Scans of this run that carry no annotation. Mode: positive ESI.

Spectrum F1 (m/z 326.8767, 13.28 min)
284.9125 17
279.9012 24
263.8848 9
261.8945 43
259.1159 12
251.9046 11
242.8527 14
228.8959 14
190.8996 18
158.9627 96
142.1280 9
125.1349 9
90.9755 100
80.9458 8

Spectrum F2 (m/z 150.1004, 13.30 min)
150.1039 100
133.0838 8
110.0828 5
86.0057 13

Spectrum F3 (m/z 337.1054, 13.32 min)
337.1041 100
335.2268 6
298.2765 8
276.1404 8
268.9999 7
219.1711 5
209.1671 5
193.0806 7
190.8949 12
184.8886 4
158.9635 6

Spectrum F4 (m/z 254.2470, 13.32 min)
254.2477 100
212.2357 30
212.1206 10
202.9026 7
198.9548 5
195.2134 9
184.8865 26
179.1786 12
171.0923 9
159.0675 9
149.0790 7
148.1049 9
83.0885 15
82.9457 25

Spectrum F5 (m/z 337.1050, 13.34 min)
337.1049 100
315.8974 8
288.8765 6
268.8402 8
251.0028 8
208.9147 9
190.9045 4
188.8927 4
184.8931 7
114.1244 9
107.9706 7
90.9757 6

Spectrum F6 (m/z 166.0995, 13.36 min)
166.1000 100
149.0884 3
149.0640 5
148.0777 6
125.0807 15
124.0863 12
122.0717 4
112.0833 4
84.0567 4
83.0601 4
80.9472 7

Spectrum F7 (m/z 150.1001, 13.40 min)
150.0994 100
132.0557 10
123.0957 24
121.0559 8
110.0558 21
109.0743 8
80.9487 20

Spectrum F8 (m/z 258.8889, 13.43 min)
257.1680 12
234.9329 12
223.2094 5
217.0579 21
213.0114 11
202.0217 11
190.9662 8
189.0885 11
188.0719 11
159.0739 13
150.0133 11
149.9658 12
148.0489 9
90.9759 100

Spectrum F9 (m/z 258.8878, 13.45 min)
257.2497 19
246.8937 14
240.2649 23
217.0415 14
206.0508 10
200.0678 17
190.8998 16
190.0572 11
190.0171 14
189.0549 34
188.0463 14
124.0895 15
107.9531 17
90.9756 100

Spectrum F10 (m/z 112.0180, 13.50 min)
110.0189 18
109.0192 15
107.0129 48
106.0145 100
103.0296 9
100.0136 31
98.9622 11
98.0076 87
97.0098 27
89.0020 7
88.0045 30
79.9984 11
78.9991 15
74.9354 7

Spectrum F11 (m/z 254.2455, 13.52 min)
212.2375 100
211.0863 40
207.2171 34
204.0072 26
195.2143 25
184.8889 21
142.1493 20
129.0685 23

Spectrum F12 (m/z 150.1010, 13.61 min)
150.1022 100
133.0702 5
132.0162 12
123.0872 10
110.0849 9
110.0697 8
80.9488 36

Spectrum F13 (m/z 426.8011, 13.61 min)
424.3975 8
361.8540 10
343.1240 8
305.1476 8
296.0123 8
280.0487 8
270.9711 8
242.8297 8
226.9423 13
208.9162 7
190.8972 25
184.8891 16
162.9954 11
90.9768 100

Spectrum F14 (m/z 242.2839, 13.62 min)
242.2807 100
203.0051 10
202.1352 13
201.0520 12
184.8914 10
182.9018 23
177.9662 16
173.1142 13
172.9774 19
121.1030 11
107.9662 25
90.9753 12
85.0939 14
83.0847 12

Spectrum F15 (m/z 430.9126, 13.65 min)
429.3065 11
429.2753 15
429.2181 14
428.7287 11
364.1492 11
294.9407 16
264.9677 10
258.8866 11
232.9331 14
226.9505 100
184.8907 14
158.9620 19
120.9872 10
90.9788 20

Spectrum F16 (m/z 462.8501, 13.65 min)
460.2402 9
391.9005 11
326.8740 12
297.0785 8
226.9506 100
200.8669 8
199.9873 10
185.8764 9
184.8878 12
174.0190 8
164.9077 8
158.9638 31
144.9292 8
90.9762 28

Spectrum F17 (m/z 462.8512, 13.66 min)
396.1649 11
349.1072 9
344.8141 10
326.8859 9
294.9331 14
257.0287 11
237.0173 9
226.9514 100
226.8390 11
178.0151 10
158.9636 45
90.9749 22
90.9579 12
80.9450 9

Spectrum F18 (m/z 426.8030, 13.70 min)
424.4438 12
382.7516 8
360.9153 8
357.1607 10
302.8297 8
258.9044 8
256.8875 9
226.9507 35
191.8936 8
190.9613 9
190.8847 13
184.8955 8
174.0653 15
90.9755 100

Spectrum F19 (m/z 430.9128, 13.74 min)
430.9074 13
429.2242 9
388.7650 9
293.0908 9
286.0598 11
261.1085 9
260.8836 8
252.8779 8
226.9530 100
190.9052 9
184.8875 14
158.9655 34
90.9734 27
80.9466 9

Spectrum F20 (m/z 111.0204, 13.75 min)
109.0199 5
107.0104 6
106.0145 20
100.0105 9
98.0066 15
97.0102 100
89.0036 11
88.0043 11
78.9977 4

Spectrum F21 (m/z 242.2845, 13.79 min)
242.2813 100
228.9027 12
223.1646 13
201.0540 8
199.2312 10
189.0497 11
188.0411 8
184.9704 8
184.9000 15
175.0376 8
174.9961 9
151.8164 11
130.9696 9
90.9786 22

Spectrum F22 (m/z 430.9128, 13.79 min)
395.9774 7
362.9256 11
345.1755 7
344.8081 8
306.8885 7
298.9229 8
284.8171 10
264.9734 8
226.9495 100
226.9203 7
158.9610 8
158.9237 7
106.9510 8
90.9762 30

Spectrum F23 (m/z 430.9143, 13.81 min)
429.3208 9
398.8105 7
362.9254 15
360.9961 10
294.9279 8
226.9493 100
216.9287 7
184.8932 10
178.0929 8
161.0201 9
158.9670 19
136.9919 8
90.9781 42
83.0868 11

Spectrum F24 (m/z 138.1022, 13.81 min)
138.0991 100
136.0805 10
123.9586 6
123.0691 7
121.0770 13
98.0349 8
96.0571 9
95.0456 8
79.0510 10

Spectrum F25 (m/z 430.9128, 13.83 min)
429.1967 11
428.9868 10
417.9984 14
362.9276 34
343.2228 10
319.3093 9
294.9323 12
276.8768 8
227.9548 15
226.9516 100
184.8870 30
165.9237 9
158.9635 68
90.9771 24

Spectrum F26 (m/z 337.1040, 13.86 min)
337.1065 100
325.7392 6
282.2720 6
269.0479 5
207.0251 7
200.8678 10
198.1020 6
193.9220 3
190.8933 6
140.0637 7
133.9813 4
132.9919 6
107.9665 4
80.9451 5

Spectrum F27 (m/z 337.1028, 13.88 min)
337.1011 100
335.1742 7
312.0085 9
309.1698 6
295.1942 5
289.9638 6
226.9165 7
190.8988 16
188.9273 7
140.9562 6
82.9454 8

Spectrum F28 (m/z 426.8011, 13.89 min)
382.9685 14
310.8065 15
290.9974 10
258.8876 13
232.9071 10
226.9488 25
215.0636 10
214.9459 15
190.9048 29
190.0463 11
184.8923 10
158.9664 19
145.0082 15
90.9769 100

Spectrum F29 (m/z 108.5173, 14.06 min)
97.0192 76
93.0424 47
80.9388 100
74.9367 27

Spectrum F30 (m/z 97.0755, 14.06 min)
97.0762 100

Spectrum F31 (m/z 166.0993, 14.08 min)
166.0990 100
157.0249 13
151.0836 4
150.0643 7
149.0786 8
148.0820 9
136.0818 8
125.0835 6
124.0856 61
107.0649 13

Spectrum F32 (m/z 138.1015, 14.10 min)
138.1043 100
125.0320 5
122.0787 9
116.9767 6
99.0912 6
97.0728 11

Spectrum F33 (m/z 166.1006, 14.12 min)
166.1027 92
151.1150 15
148.0830 13
136.1479 9
125.0803 29
124.0858 100
123.0854 19
114.1029 11
111.0428 11
101.0688 13
83.0528 12
80.9497 14

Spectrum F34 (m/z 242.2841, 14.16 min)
242.2869 100
228.0430 14
226.8233 11
226.1344 9
204.0736 11
199.0018 12
175.9556 22
172.9752 12
147.1068 10
117.9796 16
107.9667 27
90.9759 28
85.0980 8
80.9474 11

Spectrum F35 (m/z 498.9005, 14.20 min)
364.8778 10
362.9231 43
362.8295 10
284.8006 10
252.8361 9
226.9510 100
216.9303 19
184.8859 11
158.9636 55
156.0137 9
138.9077 11
133.0872 8
90.9884 9
90.9758 22

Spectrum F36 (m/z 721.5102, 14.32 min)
721.5088 35
719.5021 4
703.4487 3
686.4366 13
685.4367 100
685.3649 5
663.4626 7
608.4084 3
607.4016 4
447.8983 3
439.2153 4
362.9302 3
284.8092 3
226.9537 4

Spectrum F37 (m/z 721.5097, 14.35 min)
721.5017 46
719.4666 6
686.4493 25
685.4339 100
675.2161 6
663.4608 8
488.8677 6
439.2014 10
420.9452 6
298.9274 5
226.9496 15
216.9231 10
158.9656 9
90.9751 6

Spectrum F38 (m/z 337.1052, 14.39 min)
337.1029 100
334.9703 7
296.3370 6
268.1628 8
267.9684 7
254.1446 7
214.1004 8
200.9794 6
184.8935 11
182.8959 8
132.9874 6
121.0634 6
107.9683 11
97.1016 8

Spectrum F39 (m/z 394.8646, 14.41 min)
393.2122 21
326.8734 8
282.8259 8
244.9424 8
226.9520 100
226.9038 9
225.8840 11
208.9132 8
158.9645 29
158.9420 12
135.0035 11
91.9811 7
90.9761 59
82.9432 7

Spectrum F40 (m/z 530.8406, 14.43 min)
500.7633 7
482.9187 8
454.7435 8
444.9869 9
409.9588 9
362.9286 18
352.8073 7
275.0149 9
254.0339 10
227.9544 8
226.9502 100
200.9499 7
158.9587 41
90.9767 7

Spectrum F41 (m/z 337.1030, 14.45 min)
337.1045 100
335.2254 5
290.8748 4
288.8811 4
269.1090 6
268.9117 6
267.1583 8
254.9896 9
146.0292 8
111.1167 9
83.0827 9
80.9496 7

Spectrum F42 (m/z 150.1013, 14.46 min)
150.0980 100
134.0747 16
133.0837 5
132.0551 14
117.0582 10
109.0735 14
96.0581 13
90.9756 14

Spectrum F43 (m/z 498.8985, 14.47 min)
430.9133 9
409.0218 6
362.9236 33
362.8829 7
330.9472 6
296.8618 9
294.9170 8
226.9514 100
215.1245 7
184.8835 10
158.9631 52
132.9776 6
129.9878 7
90.9769 37

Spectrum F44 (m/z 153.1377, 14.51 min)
153.1404 100
137.1066 8
136.0933 8
135.0529 8
134.0950 6
134.0606 8
124.0920 17
120.0694 8
111.0811 6
111.0671 8
85.0360 6

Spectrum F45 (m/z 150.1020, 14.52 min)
150.0981 100
135.1026 9
133.0744 9
125.9631 8
110.0607 8
108.0794 12
108.0628 14
92.0480 4
80.9462 33

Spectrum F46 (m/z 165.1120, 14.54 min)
165.1109 100
148.0846 25
148.0548 5
144.9231 7
125.1068 5
125.0841 11
124.0837 13
123.0851 11
122.0960 4
120.9882 7
82.0673 7
80.9479 12

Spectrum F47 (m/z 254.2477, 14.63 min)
254.2437 100
249.9271 5
247.2440 11
233.8979 7
224.0984 4
213.2363 7
213.1089 5
212.2322 19
211.1178 7
209.1405 8
184.8912 20
139.1433 6
126.1356 5
99.1151 9

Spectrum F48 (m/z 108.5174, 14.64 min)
106.0173 68
98.0116 100
97.0102 59

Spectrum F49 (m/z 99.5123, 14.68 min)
98.0073 14
97.1106 3
97.0302 6
97.0096 100
96.0060 3
92.9448 4
90.9493 2
89.0030 11
88.0220 5
88.0042 38
87.0047 10
78.9984 5
76.8956 3
74.9359 3

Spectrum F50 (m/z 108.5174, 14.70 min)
105.0150 9
104.0415 8
99.0150 9
98.8740 7
98.0147 68
96.1304 7
96.0096 88
95.0311 17
95.0080 9
88.0175 7
87.0044 100
78.9997 7
77.9981 22
77.0201 7

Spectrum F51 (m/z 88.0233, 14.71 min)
86.0061 79
85.9880 85
79.0188 82
77.9982 100

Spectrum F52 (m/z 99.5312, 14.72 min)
98.0073 14
97.0623 5
97.0287 25
97.0100 100
96.0100 54
92.9490 5
90.9471 13
89.0044 4
88.0209 21
88.0045 24
87.1169 5
87.0040 38
83.0509 5
79.9993 8

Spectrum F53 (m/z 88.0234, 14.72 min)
86.0067 100
82.9986 37
79.0212 40
76.9988 25
74.9348 25

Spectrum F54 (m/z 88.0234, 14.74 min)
86.0056 100
85.8719 25
79.0195 29
77.9979 15

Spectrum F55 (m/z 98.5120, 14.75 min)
97.0106 11
96.0912 2
96.0088 95
95.0107 2
90.9472 7
89.9513 2
89.1046 3
87.8768 3
87.1235 2
87.0332 3
87.0036 100
86.0075 7
77.9987 5

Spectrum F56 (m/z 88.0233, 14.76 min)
86.0052 100
77.9987 45

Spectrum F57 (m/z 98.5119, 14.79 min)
97.0095 5
96.0089 100
95.0114 4
90.9458 6
87.0045 67
86.0062 4
77.9995 4

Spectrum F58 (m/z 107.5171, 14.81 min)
98.0127 7
96.0085 7
96.0013 4
95.0120 100
94.9777 7
88.0237 7
87.0067 13
86.0057 39
82.9963 5
77.0005 7

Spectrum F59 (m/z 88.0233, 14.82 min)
86.0069 100
77.9986 49
77.0016 9

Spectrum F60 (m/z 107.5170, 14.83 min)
104.0172 29
103.9980 29
99.0146 50
98.9529 11
97.9473 18
97.0103 20
96.0078 26
95.0110 77
88.0269 26
87.0028 43
86.0056 100
78.9968 16
77.0011 21
75.9916 13

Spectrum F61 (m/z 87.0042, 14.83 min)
87.0539 10
87.0035 44
86.0058 100

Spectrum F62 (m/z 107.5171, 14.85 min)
98.0126 27
95.0117 44
88.9512 7
87.0025 23
86.0061 100
78.9980 15
77.0012 38

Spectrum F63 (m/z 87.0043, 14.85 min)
87.0036 100
78.0004 29

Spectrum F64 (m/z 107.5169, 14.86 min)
104.0182 15
103.9945 6
98.0117 10
97.9977 7
96.9984 6
96.0111 20
95.0125 73
94.0951 7
89.9643 4
87.0040 29
86.0062 100

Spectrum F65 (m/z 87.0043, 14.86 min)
87.0030 37
86.9867 36
86.0064 100

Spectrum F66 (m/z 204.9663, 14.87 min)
192.0692 17
192.0380 100
187.9922 18
186.0609 25
185.0614 19
183.0296 27
181.9505 22
178.0582 24
172.0266 79
160.0487 17
160.0167 54
145.0241 17
142.0503 24
114.9702 17

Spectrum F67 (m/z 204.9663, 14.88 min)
192.0392 57
172.0253 100
169.0177 27
167.0367 16
161.0233 28
160.0187 39
149.9842 17
146.9611 16
143.0299 18
139.9961 17
128.9521 52
128.0597 24
113.9597 32
108.9534 16

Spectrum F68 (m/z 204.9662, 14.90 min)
192.0395 100
190.0543 12
186.9533 12
185.0621 31
183.0334 24
181.9505 11
180.9473 15
175.0386 22
172.0247 42
160.0162 21
159.9800 12
128.9496 13
128.0604 11
108.9571 13

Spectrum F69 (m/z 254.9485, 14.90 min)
254.9485 43
252.9448 18
242.9169 23
236.9380 28
232.9381 14
231.9304 41
222.0801 14
213.9241 100
207.9811 13
203.9378 38
202.0358 15
194.9489 18
183.9098 13
169.9308 38

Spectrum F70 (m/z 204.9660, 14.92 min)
194.9443 15
192.0365 100
187.0373 14
185.0569 27
183.0371 36
172.0243 38
169.0249 25
160.0162 72
153.9551 15
152.0605 14
139.9875 15
131.9738 15
114.9744 12
108.9556 18

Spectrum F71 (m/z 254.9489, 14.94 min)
254.9512 26
243.0631 21
236.9359 25
234.9550 17
234.9156 15
231.9314 31
216.9433 16
214.9197 14
213.9230 100
208.8804 19
208.1726 14
203.9382 38
195.9107 19
169.9320 25

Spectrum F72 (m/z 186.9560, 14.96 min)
181.9504 100
179.9574 16
163.9391 34
146.9606 10
135.9501 9
133.9721 19
128.9527 23
119.9552 23
118.9423 10
117.9350 10
116.9759 11
114.9738 14
105.9344 11
90.9483 16

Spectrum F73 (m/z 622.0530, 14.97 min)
602.3306 100
597.6735 72
576.7403 72
568.6972 72
565.7252 83
559.9705 72
552.9489 83
549.3699 78
545.3325 78
493.3062 81
455.9999 78
245.9413 100
212.9170 69
125.9912 81

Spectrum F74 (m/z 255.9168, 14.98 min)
252.9162 7
231.9284 17
231.0567 7
214.9286 14
213.9219 100
204.9438 17
203.9292 13
202.0898 12
186.9311 20
177.9162 12
173.0671 11
170.9278 12
168.9215 22
146.0375 9

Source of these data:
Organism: Citrus sinensis
Mass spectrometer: maXis 4G
Preparation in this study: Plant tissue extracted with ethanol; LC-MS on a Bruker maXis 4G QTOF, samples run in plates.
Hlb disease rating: 3.5
Material: Roots
Health: Sick
Strain: Parson Brown
Genotype: rootstock: Sour Orange
Data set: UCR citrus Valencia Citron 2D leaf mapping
